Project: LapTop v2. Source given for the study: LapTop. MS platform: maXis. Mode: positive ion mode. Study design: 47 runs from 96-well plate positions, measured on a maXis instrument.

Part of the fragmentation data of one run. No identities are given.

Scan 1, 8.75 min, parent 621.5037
    m/z 63.9248 (23)
    m/z 127.0393 (21)
    m/z 147.0869 (22)
    m/z 197.9777 (23)
    m/z 206.1036 (24)
    m/z 209.0920 (21)
    m/z 211.0962 (67)
    m/z 321.1686 (23)
    m/z 334.1952 (22)
    m/z 343.1830 (22)
    m/z 433.3362 (67)
    m/z 461.1249 (25)
    m/z 603.0496 (24)
    m/z 619.4546 (100)

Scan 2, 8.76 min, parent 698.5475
    m/z 226.9509 (81)
    m/z 239.1301 (40)
    m/z 362.9234 (62)
    m/z 401.2310 (40)
    m/z 415.2084 (61)
    m/z 417.2282 (61)
    m/z 430.9169 (46)
    m/z 498.9051 (41)
    m/z 631.4954 (45)
    m/z 669.9881 (46)
    m/z 691.0068 (41)
    m/z 695.4831 (48)
    m/z 696.5556 (48)
    m/z 696.9786 (100)

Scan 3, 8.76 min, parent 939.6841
    m/z 226.9519 (63)
    m/z 233.0742 (28)
    m/z 347.0980 (29)
    m/z 348.1148 (31)
    m/z 521.3121 (51)
    m/z 522.3234 (34)
    m/z 643.4306 (57)
    m/z 659.3486 (100)
    m/z 683.3600 (70)
    m/z 684.3620 (38)
    m/z 685.3811 (37)
    m/z 703.5038 (28)
    m/z 926.6368 (30)
    m/z 937.6592 (38)

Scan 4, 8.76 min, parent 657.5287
    m/z 212.1337 (2)
    m/z 215.7695 (3)
    m/z 341.1636 (2)
    m/z 361.1883 (2)
    m/z 375.2133 (3)
    m/z 391.2448 (3)
    m/z 401.2283 (100)
    m/z 402.2312 (18)
    m/z 403.2419 (6)
    m/z 403.7714 (2)
    m/z 573.3673 (2)
    m/z 654.1082 (2)
    m/z 654.7423 (2)
    m/z 655.4416 (4)

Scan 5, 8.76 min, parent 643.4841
    m/z 92.8674 (13)
    m/z 164.9177 (17)
    m/z 233.0752 (100)
    m/z 234.0763 (18)
    m/z 238.9610 (14)
    m/z 265.9640 (14)
    m/z 333.1641 (28)
    m/z 359.2132 (19)
    m/z 361.2270 (20)
    m/z 381.2971 (14)
    m/z 385.2350 (29)
    m/z 387.2195 (14)
    m/z 389.2285 (37)
    m/z 641.4752 (24)

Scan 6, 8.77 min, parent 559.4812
    m/z 158.9636 (16)
    m/z 165.0940 (12)
    m/z 230.9297 (12)
    m/z 255.9346 (13)
    m/z 275.1639 (100)
    m/z 276.1613 (31)
    m/z 277.1728 (12)
    m/z 281.2766 (14)
    m/z 288.9319 (11)
    m/z 299.2782 (11)
    m/z 301.1698 (11)
    m/z 302.1714 (12)
    m/z 387.2574 (11)
    m/z 557.4214 (18)

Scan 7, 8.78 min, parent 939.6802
    m/z 158.9656 (53)
    m/z 216.9267 (30)
    m/z 226.9490 (100)
    m/z 333.2034 (33)
    m/z 345.2010 (26)
    m/z 405.1286 (34)
    m/z 497.3071 (40)
    m/z 521.3050 (32)
    m/z 630.3914 (33)
    m/z 657.3717 (25)
    m/z 659.3513 (50)
    m/z 683.3610 (68)
    m/z 683.4207 (26)
    m/z 937.6615 (27)

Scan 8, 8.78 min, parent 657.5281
    m/z 331.2331 (6)
    m/z 357.1965 (6)
    m/z 361.2460 (6)
    m/z 375.2112 (5)
    m/z 385.2485 (6)
    m/z 399.2142 (6)
    m/z 401.2295 (100)
    m/z 402.2287 (40)
    m/z 403.2408 (21)
    m/z 404.2447 (8)
    m/z 445.2759 (6)
    m/z 621.9669 (5)
    m/z 654.5006 (6)
    m/z 655.4918 (7)

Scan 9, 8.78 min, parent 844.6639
    m/z 158.9637 (57)
    m/z 226.9450 (72)
    m/z 265.9576 (48)
    m/z 281.1398 (42)
    m/z 362.9243 (49)
    m/z 365.1282 (44)
    m/z 430.9265 (42)
    m/z 819.2172 (46)
    m/z 823.2119 (45)
    m/z 840.9113 (56)
    m/z 841.5851 (100)
    m/z 841.5958 (65)
    m/z 842.5664 (94)
    m/z 843.0732 (49)

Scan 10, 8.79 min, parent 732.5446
    m/z 226.9510 (11)
    m/z 294.9417 (7)
    m/z 401.9434 (7)
    m/z 430.9117 (7)
    m/z 498.9052 (8)
    m/z 677.8087 (7)
    m/z 697.9854 (7)
    m/z 698.4834 (100)
    m/z 698.9899 (45)
    m/z 699.4850 (29)
    m/z 699.9935 (34)
    m/z 700.4933 (8)
    m/z 729.5280 (19)
    m/z 730.5325 (31)

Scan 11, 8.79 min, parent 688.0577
    m/z 129.9909 (19)
    m/z 173.1542 (23)
    m/z 391.2403 (20)
    m/z 401.2280 (56)
    m/z 402.2281 (19)
    m/z 405.2228 (17)
    m/z 429.2773 (24)
    m/z 685.4371 (100)
    m/z 685.4966 (95)
    m/z 685.9511 (19)
    m/z 686.0075 (18)
    m/z 686.1392 (37)
    m/z 686.4546 (51)
    m/z 686.4945 (95)

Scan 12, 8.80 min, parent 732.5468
    m/z 226.9526 (10)
    m/z 243.9389 (6)
    m/z 361.2316 (8)
    m/z 401.9477 (8)
    m/z 430.9088 (8)
    m/z 449.2733 (7)
    m/z 697.4860 (6)
    m/z 698.4849 (100)
    m/z 698.9871 (67)
    m/z 699.4908 (25)
    m/z 729.5325 (21)
    m/z 729.5880 (9)
    m/z 730.5261 (22)
    m/z 732.5541 (14)

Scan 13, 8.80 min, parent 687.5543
    m/z 164.9165 (17)
    m/z 173.1574 (20)
    m/z 185.1313 (24)
    m/z 271.9168 (16)
    m/z 362.9322 (16)
    m/z 371.2401 (25)
    m/z 401.2273 (52)
    m/z 402.2323 (24)
    m/z 405.2622 (17)
    m/z 683.9609 (32)
    m/z 684.4824 (37)
    m/z 685.4327 (60)
    m/z 685.4956 (100)
    m/z 686.0062 (22)

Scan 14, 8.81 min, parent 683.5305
    m/z 173.1541 (17)
    m/z 185.1331 (16)
    m/z 366.1372 (16)
    m/z 371.2441 (14)
    m/z 401.2299 (100)
    m/z 402.2338 (27)
    m/z 403.2393 (31)
    m/z 415.3181 (13)
    m/z 616.4475 (12)
    m/z 680.5529 (14)
    m/z 681.4655 (13)
    m/z 681.4871 (27)
    m/z 681.5381 (23)
    m/z 681.9573 (12)

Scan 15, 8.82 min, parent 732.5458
    m/z 323.2887 (4)
    m/z 361.2348 (6)
    m/z 430.9125 (4)
    m/z 449.2792 (4)
    m/z 687.4866 (5)
    m/z 694.4973 (4)
    m/z 698.4835 (100)
    m/z 698.9824 (75)
    m/z 699.4865 (53)
    m/z 699.9885 (20)
    m/z 700.4767 (7)
    m/z 729.5204 (14)
    m/z 730.0340 (4)
    m/z 730.5280 (13)

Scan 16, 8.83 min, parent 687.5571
    m/z 115.1104 (15)
    m/z 173.1526 (18)
    m/z 231.1987 (15)
    m/z 401.2257 (20)
    m/z 402.2329 (30)
    m/z 403.2467 (16)
    m/z 429.2586 (14)
    m/z 485.3432 (16)
    m/z 487.3327 (19)
    m/z 683.9606 (17)
    m/z 684.4707 (49)
    m/z 685.4404 (65)
    m/z 685.5015 (100)
    m/z 686.0048 (13)

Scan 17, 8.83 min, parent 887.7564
    m/z 175.0352 (40)
    m/z 226.9536 (73)
    m/z 345.2377 (62)
    m/z 419.2118 (38)
    m/z 629.4145 (100)
    m/z 630.3994 (52)
    m/z 631.4178 (62)
    m/z 633.4316 (52)
    m/z 717.4858 (39)
    m/z 883.6896 (59)
    m/z 884.6998 (38)
    m/z 885.2559 (46)
    m/z 885.6266 (77)
    m/z 885.6840 (39)

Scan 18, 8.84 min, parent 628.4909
    m/z 187.0227 (65)
    m/z 209.1105 (74)
    m/z 216.9187 (69)
    m/z 266.0145 (57)
    m/z 345.2035 (100)
    m/z 347.2162 (93)
    m/z 348.2232 (59)
    m/z 373.2422 (55)
    m/z 379.3113 (55)
    m/z 400.2624 (53)
    m/z 625.4573 (80)
    m/z 625.6185 (55)
    m/z 626.4066 (75)
    m/z 626.4530 (94)

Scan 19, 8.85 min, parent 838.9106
    m/z 226.9518 (100)
    m/z 243.1786 (29)
    m/z 362.9286 (94)
    m/z 430.9143 (76)
    m/z 431.9247 (32)
    m/z 498.9092 (50)
    m/z 566.8980 (48)
    m/z 634.8666 (31)
    m/z 775.5905 (29)
    m/z 817.5510 (30)
    m/z 818.5406 (31)
    m/z 835.5827 (36)
    m/z 836.0754 (30)
    m/z 836.6073 (35)

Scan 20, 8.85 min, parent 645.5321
    m/z 129.9865 (38)
    m/z 158.9637 (32)
    m/z 164.9181 (67)
    m/z 243.1337 (40)
    m/z 277.2094 (32)
    m/z 315.1567 (32)
    m/z 316.1636 (35)
    m/z 333.1637 (100)
    m/z 336.1769 (39)
    m/z 361.2008 (39)
    m/z 386.2278 (30)
    m/z 555.4354 (34)
    m/z 642.4553 (35)
    m/z 643.4376 (55)

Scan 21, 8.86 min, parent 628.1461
    m/z 90.9780 (72)
    m/z 217.0772 (75)
    m/z 294.7614 (64)
    m/z 317.1705 (81)
    m/z 340.3721 (75)
    m/z 347.2099 (93)
    m/z 373.2270 (99)
    m/z 374.2289 (64)
    m/z 526.8862 (74)
    m/z 545.3582 (66)
    m/z 624.4318 (75)
    m/z 625.4390 (93)
    m/z 625.4868 (97)
    m/z 626.4797 (100)

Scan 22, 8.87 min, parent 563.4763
    m/z 158.9684 (43)
    m/z 184.8919 (22)
    m/z 184.9974 (21)
    m/z 197.1816 (29)
    m/z 215.0608 (22)
    m/z 226.9508 (100)
    m/z 233.1142 (25)
    m/z 235.1315 (36)
    m/z 252.1319 (23)
    m/z 267.1583 (23)
    m/z 351.2169 (29)
    m/z 376.2360 (26)
    m/z 425.1459 (27)
    m/z 561.4355 (23)

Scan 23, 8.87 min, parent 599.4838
    m/z 198.9559 (15)
    m/z 226.9508 (27)
    m/z 253.0611 (16)
    m/z 319.1898 (100)
    m/z 325.1768 (15)
    m/z 344.2899 (16)
    m/z 345.2027 (24)
    m/z 345.2721 (16)
    m/z 345.6861 (18)
    m/z 442.2149 (16)
    m/z 443.3440 (41)
    m/z 596.4717 (16)
    m/z 597.4763 (38)
    m/z 599.4851 (40)

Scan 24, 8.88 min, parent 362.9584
    m/z 90.9820 (23)
    m/z 134.0966 (20)
    m/z 158.9651 (100)
    m/z 193.0512 (21)
    m/z 197.9782 (19)
    m/z 220.0705 (19)
    m/z 226.9496 (68)
    m/z 228.9702 (22)
    m/z 239.1245 (19)
    m/z 319.2195 (19)
    m/z 347.1757 (18)
    m/z 347.2105 (26)
    m/z 360.2481 (18)
    m/z 360.3689 (19)

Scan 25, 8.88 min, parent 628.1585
    m/z 211.0925 (82)
    m/z 212.0997 (36)
    m/z 319.1860 (78)
    m/z 333.1971 (48)
    m/z 341.2027 (39)
    m/z 345.2023 (54)
    m/z 347.2211 (56)
    m/z 362.9442 (41)
    m/z 609.1363 (39)
    m/z 609.7597 (42)
    m/z 614.6011 (41)
    m/z 624.4631 (82)
    m/z 625.4722 (100)
    m/z 626.4711 (45)

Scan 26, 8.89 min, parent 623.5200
    m/z 93.0698 (30)
    m/z 94.8616 (21)
    m/z 129.9904 (19)
    m/z 159.1148 (29)
    m/z 174.0270 (23)
    m/z 211.0940 (100)
    m/z 212.0992 (35)
    m/z 213.0939 (27)
    m/z 221.1308 (19)
    m/z 255.2039 (20)
    m/z 267.1355 (19)
    m/z 395.3685 (24)
    m/z 457.8523 (20)
    m/z 517.1553 (18)

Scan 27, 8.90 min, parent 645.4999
    m/z 133.1027 (14)
    m/z 145.0995 (17)
    m/z 233.0779 (100)
    m/z 234.0768 (17)
    m/z 333.1685 (35)
    m/z 361.1981 (28)
    m/z 362.1996 (15)
    m/z 363.2143 (15)
    m/z 385.2329 (16)
    m/z 389.2398 (17)
    m/z 515.8763 (14)
    m/z 623.8296 (13)
    m/z 642.4744 (16)
    m/z 643.4602 (16)

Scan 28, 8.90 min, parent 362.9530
    m/z 96.9218 (23)
    m/z 105.0331 (24)
    m/z 143.0873 (32)
    m/z 158.9610 (100)
    m/z 163.0769 (28)
    m/z 207.1045 (25)
    m/z 226.9495 (88)
    m/z 260.1356 (24)
    m/z 278.1576 (27)
    m/z 297.1429 (26)
    m/z 317.2117 (31)
    m/z 360.2300 (45)
    m/z 361.1878 (23)
    m/z 361.2364 (33)

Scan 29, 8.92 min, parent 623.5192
    m/z 105.0678 (10)
    m/z 107.1058 (7)
    m/z 109.1155 (8)
    m/z 117.0721 (11)
    m/z 121.0973 (7)
    m/z 132.0916 (8)
    m/z 147.1150 (11)
    m/z 189.1608 (10)
    m/z 199.1671 (7)
    m/z 211.0946 (100)
    m/z 212.1013 (21)
    m/z 395.3733 (18)
    m/z 396.3659 (11)
    m/z 621.4537 (8)

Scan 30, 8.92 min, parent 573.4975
    m/z 65.9457 (11)
    m/z 121.0645 (11)
    m/z 129.9871 (11)
    m/z 197.9840 (11)
    m/z 261.1471 (100)
    m/z 262.1519 (29)
    m/z 263.1562 (14)
    m/z 289.1765 (16)
    m/z 340.3388 (14)
    m/z 343.1989 (11)
    m/z 431.2403 (11)
    m/z 570.0410 (11)
    m/z 570.7209 (22)
    m/z 571.0569 (13)

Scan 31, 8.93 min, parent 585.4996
    m/z 129.9883 (21)
    m/z 179.0977 (18)
    m/z 202.2428 (21)
    m/z 226.9536 (28)
    m/z 292.9113 (19)
    m/z 301.1751 (100)
    m/z 301.2054 (21)
    m/z 305.1684 (80)
    m/z 319.1913 (24)
    m/z 327.1984 (27)
    m/z 329.2018 (26)
    m/z 385.1718 (19)
    m/z 582.4000 (18)
    m/z 583.4152 (29)

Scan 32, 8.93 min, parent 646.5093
    m/z 147.1206 (14)
    m/z 158.9716 (14)
    m/z 179.0768 (13)
    m/z 230.9516 (13)
    m/z 233.0768 (100)
    m/z 241.2018 (13)
    m/z 333.1666 (26)
    m/z 361.2388 (18)
    m/z 389.2337 (26)
    m/z 541.3316 (18)
    m/z 603.7158 (13)
    m/z 628.1089 (16)
    m/z 628.4305 (14)
    m/z 643.4750 (32)

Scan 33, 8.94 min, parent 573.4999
    m/z 93.8667 (8)
    m/z 107.0895 (7)
    m/z 111.0871 (7)
    m/z 121.1059 (7)
    m/z 132.0709 (7)
    m/z 201.1637 (7)
    m/z 261.1465 (100)
    m/z 262.1482 (13)
    m/z 263.1516 (9)
    m/z 289.1772 (9)
    m/z 411.3578 (32)
    m/z 412.3595 (13)
    m/z 570.3915 (12)
    m/z 570.9330 (7)

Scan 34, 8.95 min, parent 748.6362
    m/z 175.9498 (37)
    m/z 211.0388 (36)
    m/z 216.9281 (59)
    m/z 226.9501 (88)
    m/z 461.3051 (54)
    m/z 709.3714 (71)
    m/z 730.5488 (36)
    m/z 744.5740 (58)
    m/z 745.0492 (47)
    m/z 745.1782 (54)
    m/z 745.5170 (100)
    m/z 745.8442 (54)
    m/z 746.0396 (43)
    m/z 746.5311 (69)

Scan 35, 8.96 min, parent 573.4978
    m/z 130.0764 (9)
    m/z 135.1184 (9)
    m/z 144.0903 (9)
    m/z 165.1682 (9)
    m/z 179.1345 (9)
    m/z 228.1221 (11)
    m/z 261.1458 (100)
    m/z 262.1500 (10)
    m/z 289.1745 (23)
    m/z 301.1735 (8)
    m/z 351.1605 (9)
    m/z 411.3615 (34)
    m/z 412.3628 (27)
    m/z 570.7280 (9)

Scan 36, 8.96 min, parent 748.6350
    m/z 351.0934 (25)
    m/z 434.2136 (24)
    m/z 489.1848 (24)
    m/z 495.3395 (31)
    m/z 549.3734 (29)
    m/z 693.3271 (27)
    m/z 709.3774 (67)
    m/z 710.3831 (26)
    m/z 711.3804 (53)
    m/z 745.1741 (43)
    m/z 745.5123 (60)
    m/z 746.5203 (37)
    m/z 746.5555 (100)
    m/z 747.0417 (25)

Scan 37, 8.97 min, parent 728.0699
    m/z 262.2520 (100)
    m/z 263.2611 (56)
    m/z 546.5306 (53)
    m/z 593.4489 (96)
    m/z 685.4333 (43)
    m/z 686.4447 (48)
    m/z 687.4382 (63)
    m/z 708.5759 (41)
    m/z 709.5925 (43)
    m/z 724.4948 (44)
    m/z 724.6008 (56)
    m/z 724.9849 (40)
    m/z 725.5145 (71)
    m/z 726.5088 (97)

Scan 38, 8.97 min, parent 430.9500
    m/z 90.8927 (16)
    m/z 90.9743 (25)
    m/z 155.8402 (15)
    m/z 158.9655 (64)
    m/z 170.9659 (13)
    m/z 226.9515 (100)
    m/z 227.9780 (15)
    m/z 256.2658 (14)
    m/z 295.0211 (19)
    m/z 320.8732 (15)
    m/z 359.1463 (14)
    m/z 365.1399 (22)
    m/z 377.2544 (15)
    m/z 428.2979 (15)

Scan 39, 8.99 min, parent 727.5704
    m/z 233.0713 (40)
    m/z 262.2529 (100)
    m/z 445.2563 (40)
    m/z 469.2902 (56)
    m/z 593.4446 (49)
    m/z 685.4304 (53)
    m/z 686.4392 (57)
    m/z 699.0074 (45)
    m/z 706.8260 (50)
    m/z 715.6613 (45)
    m/z 723.5783 (54)
    m/z 724.5066 (62)
    m/z 725.5004 (66)
    m/z 725.9919 (41)

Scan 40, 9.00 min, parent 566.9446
    m/z 111.1248 (13)
    m/z 158.9636 (54)
    m/z 226.9525 (100)
    m/z 263.0782 (11)
    m/z 265.8464 (15)
    m/z 281.1568 (12)
    m/z 335.2578 (11)
    m/z 359.8702 (11)
    m/z 505.3520 (12)
    m/z 506.3852 (13)
    m/z 509.2980 (12)
    m/z 516.3364 (13)
    m/z 563.4273 (19)
    m/z 564.4341 (27)

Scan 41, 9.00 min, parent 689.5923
    m/z 261.1431 (36)
    m/z 401.2260 (35)
    m/z 402.2328 (36)
    m/z 403.2490 (35)
    m/z 433.2893 (33)
    m/z 667.4620 (23)
    m/z 685.9995 (24)
    m/z 686.1371 (34)
    m/z 686.4838 (100)
    m/z 686.6160 (25)
    m/z 686.8181 (28)
    m/z 687.1395 (49)
    m/z 687.5117 (48)
    m/z 687.8047 (29)

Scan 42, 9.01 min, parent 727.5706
    m/z 158.9651 (47)
    m/z 226.9499 (56)
    m/z 445.2479 (100)
    m/z 445.2945 (49)
    m/z 659.4645 (77)
    m/z 662.5190 (52)
    m/z 685.4381 (64)
    m/z 706.1367 (78)
    m/z 707.1378 (51)
    m/z 723.5740 (59)
    m/z 724.5884 (67)
    m/z 725.5001 (59)
    m/z 725.5703 (43)
    m/z 725.9964 (51)

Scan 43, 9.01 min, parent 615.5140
    m/z 236.0987 (8)
    m/z 273.1685 (7)
    m/z 288.1788 (8)
    m/z 301.1461 (11)
    m/z 301.1907 (9)
    m/z 317.1723 (100)
    m/z 318.1768 (20)
    m/z 319.1789 (8)
    m/z 322.1853 (9)
    m/z 357.1964 (8)
    m/z 589.3914 (9)
    m/z 589.7310 (9)
    m/z 612.3836 (8)
    m/z 613.4394 (8)

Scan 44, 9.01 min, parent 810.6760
    m/z 158.9642 (61)
    m/z 197.9753 (49)
    m/z 200.9520 (44)
    m/z 226.9514 (100)
    m/z 265.9644 (99)
    m/z 265.9918 (40)
    m/z 289.1552 (42)
    m/z 402.2029 (45)
    m/z 501.2743 (54)
    m/z 527.3001 (46)
    m/z 743.5477 (43)
    m/z 800.4193 (48)
    m/z 808.5723 (47)
    m/z 808.5827 (44)

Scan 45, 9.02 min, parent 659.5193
    m/z 183.0575 (33)
    m/z 229.1655 (30)
    m/z 249.1057 (57)
    m/z 345.1982 (44)
    m/z 346.2170 (65)
    m/z 365.1238 (39)
    m/z 376.2532 (36)
    m/z 377.2100 (47)
    m/z 387.1598 (38)
    m/z 401.2237 (61)
    m/z 403.2452 (100)
    m/z 404.2487 (59)
    m/z 545.3954 (34)
    m/z 657.4702 (90)

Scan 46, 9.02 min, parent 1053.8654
    m/z 107.9716 (35)
    m/z 158.9622 (37)
    m/z 214.9991 (41)
    m/z 226.9540 (100)
    m/z 265.9634 (69)
    m/z 275.0121 (35)
    m/z 294.9347 (39)
    m/z 304.9799 (64)
    m/z 430.9086 (37)
    m/z 758.5560 (44)
    m/z 810.6517 (38)
    m/z 881.6164 (51)
    m/z 883.0754 (37)
    m/z 969.6375 (35)

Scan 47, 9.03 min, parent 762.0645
    m/z 158.9664 (12)
    m/z 226.9514 (14)
    m/z 265.9608 (18)
    m/z 727.5063 (94)
    m/z 728.0105 (100)
    m/z 728.5106 (31)
    m/z 729.0213 (13)
    m/z 729.3672 (15)
    m/z 758.5485 (22)
    m/z 758.5883 (19)
    m/z 759.5282 (21)
    m/z 759.5601 (31)
    m/z 760.0612 (12)
    m/z 760.5419 (16)

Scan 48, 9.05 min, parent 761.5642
    m/z 226.9494 (10)
    m/z 266.0029 (6)
    m/z 421.2224 (6)
    m/z 700.1880 (6)
    m/z 727.5082 (100)
    m/z 728.0131 (53)
    m/z 728.5144 (37)
    m/z 729.0157 (15)
    m/z 729.5155 (6)
    m/z 757.5417 (8)
    m/z 758.5256 (11)
    m/z 758.5704 (12)
    m/z 759.5685 (12)
    m/z 761.5555 (10)

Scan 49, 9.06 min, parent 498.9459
    m/z 79.0689 (17)
    m/z 90.9765 (17)
    m/z 129.9928 (14)
    m/z 158.9640 (86)
    m/z 158.9893 (21)
    m/z 160.9637 (13)
    m/z 161.1480 (18)
    m/z 219.1397 (17)
    m/z 225.1115 (14)
    m/z 226.9532 (100)
    m/z 362.9525 (14)
    m/z 456.4034 (15)
    m/z 496.2799 (14)
    m/z 497.2575 (15)

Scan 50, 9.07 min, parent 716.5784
    m/z 173.1509 (35)
    m/z 174.1541 (31)
    m/z 226.9508 (65)
    m/z 243.1729 (44)
    m/z 243.9368 (31)
    m/z 335.1898 (32)
    m/z 371.2327 (32)
    m/z 447.9086 (33)
    m/z 647.5771 (30)
    m/z 712.4964 (46)
    m/z 712.9851 (32)
    m/z 713.5226 (53)
    m/z 714.5377 (100)
    m/z 715.0309 (49)

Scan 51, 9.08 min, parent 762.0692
    m/z 226.9536 (11)
    m/z 362.9248 (8)
    m/z 365.1361 (9)
    m/z 727.5085 (96)
    m/z 728.0098 (100)
    m/z 728.5093 (58)
    m/z 729.0070 (13)
    m/z 729.5175 (8)
    m/z 758.5457 (11)
    m/z 758.5864 (11)
    m/z 759.5314 (15)
    m/z 759.5758 (19)
    m/z 760.5277 (14)
    m/z 760.5665 (13)

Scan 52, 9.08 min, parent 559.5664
    m/z 132.9892 (70)
    m/z 158.9618 (73)
    m/z 184.8841 (84)
    m/z 211.0585 (69)
    m/z 233.1146 (100)
    m/z 235.1350 (83)
    m/z 249.1479 (73)
    m/z 251.1324 (81)
    m/z 284.8576 (69)
    m/z 291.1955 (75)
    m/z 423.2791 (70)
    m/z 528.2767 (86)
    m/z 557.3932 (84)
    m/z 557.9030 (78)

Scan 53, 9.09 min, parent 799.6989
    m/z 226.9558 (57)
    m/z 399.2228 (55)
    m/z 428.2850 (50)
    m/z 487.2973 (59)
    m/z 503.2981 (52)
    m/z 543.3719 (100)
    m/z 649.3880 (50)
    m/z 685.6935 (57)
    m/z 728.5054 (93)
    m/z 729.0471 (85)
    m/z 782.5203 (57)
    m/z 797.5903 (70)
    m/z 797.6505 (53)
    m/z 797.7465 (74)

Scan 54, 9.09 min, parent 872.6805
    m/z 226.9503 (61)
    m/z 265.9673 (49)
    m/z 362.9262 (80)
    m/z 401.9310 (41)
    m/z 430.9161 (75)
    m/z 552.6895 (33)
    m/z 559.5215 (62)
    m/z 560.5243 (41)
    m/z 835.5790 (45)
    m/z 847.2490 (36)
    m/z 869.6444 (100)
    m/z 870.6407 (97)
    m/z 870.6803 (62)
    m/z 872.6924 (61)

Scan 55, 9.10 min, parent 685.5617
    m/z 151.1129 (8)
    m/z 181.1122 (10)
    m/z 226.9515 (9)
    m/z 261.1466 (10)
    m/z 265.9628 (10)
    m/z 357.2044 (8)
    m/z 363.2641 (9)
    m/z 399.2048 (12)
    m/z 401.2308 (100)
    m/z 402.2343 (27)
    m/z 403.2373 (12)
    m/z 429.2749 (12)
    m/z 618.0906 (11)
    m/z 666.7946 (13)

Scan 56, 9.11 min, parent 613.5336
    m/z 109.0588 (16)
    m/z 184.8931 (16)
    m/z 305.1601 (19)
    m/z 319.0840 (17)
    m/z 327.1882 (28)
    m/z 329.2118 (100)
    m/z 329.8077 (16)
    m/z 330.2161 (32)
    m/z 449.2211 (17)
    m/z 457.3654 (21)
    m/z 523.8737 (19)
    m/z 584.4681 (21)
    m/z 610.4649 (16)
    m/z 611.4848 (24)

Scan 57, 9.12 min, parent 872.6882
    m/z 158.9668 (44)
    m/z 185.1351 (28)
    m/z 226.9530 (93)
    m/z 265.9662 (73)
    m/z 362.9197 (43)
    m/z 430.9134 (60)
    m/z 469.9240 (42)
    m/z 469.9558 (37)
    m/z 498.8931 (40)
    m/z 537.9185 (33)
    m/z 849.5704 (31)
    m/z 868.5627 (38)
    m/z 869.6195 (68)
    m/z 870.6248 (100)

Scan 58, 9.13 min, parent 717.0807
    m/z 115.1104 (51)
    m/z 173.1533 (68)
    m/z 185.1352 (63)
    m/z 214.1578 (49)
    m/z 226.9474 (61)
    m/z 401.2266 (41)
    m/z 403.2402 (31)
    m/z 489.3829 (26)
    m/z 543.3821 (30)
    m/z 712.4785 (35)
    m/z 713.5530 (94)
    m/z 714.5322 (78)
    m/z 715.0207 (45)
    m/z 715.5375 (100)

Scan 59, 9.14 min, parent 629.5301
    m/z 179.0308 (19)
    m/z 226.9563 (25)
    m/z 269.2538 (21)
    m/z 316.1638 (35)
    m/z 317.1682 (100)
    m/z 318.1777 (20)
    m/z 327.3243 (19)
    m/z 340.3674 (20)
    m/z 345.2107 (33)
    m/z 347.2182 (100)
    m/z 349.2404 (33)
    m/z 371.2533 (23)
    m/z 559.3752 (47)
    m/z 626.4391 (21)

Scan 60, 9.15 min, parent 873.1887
    m/z 226.9508 (100)
    m/z 265.9624 (55)
    m/z 294.9456 (39)
    m/z 362.9297 (51)
    m/z 430.9140 (37)
    m/z 469.9167 (48)
    m/z 810.5919 (28)
    m/z 869.6450 (40)
    m/z 869.7589 (33)
    m/z 870.0826 (29)
    m/z 870.5953 (61)
    m/z 870.6573 (42)
    m/z 871.6105 (70)
    m/z 871.6524 (59)
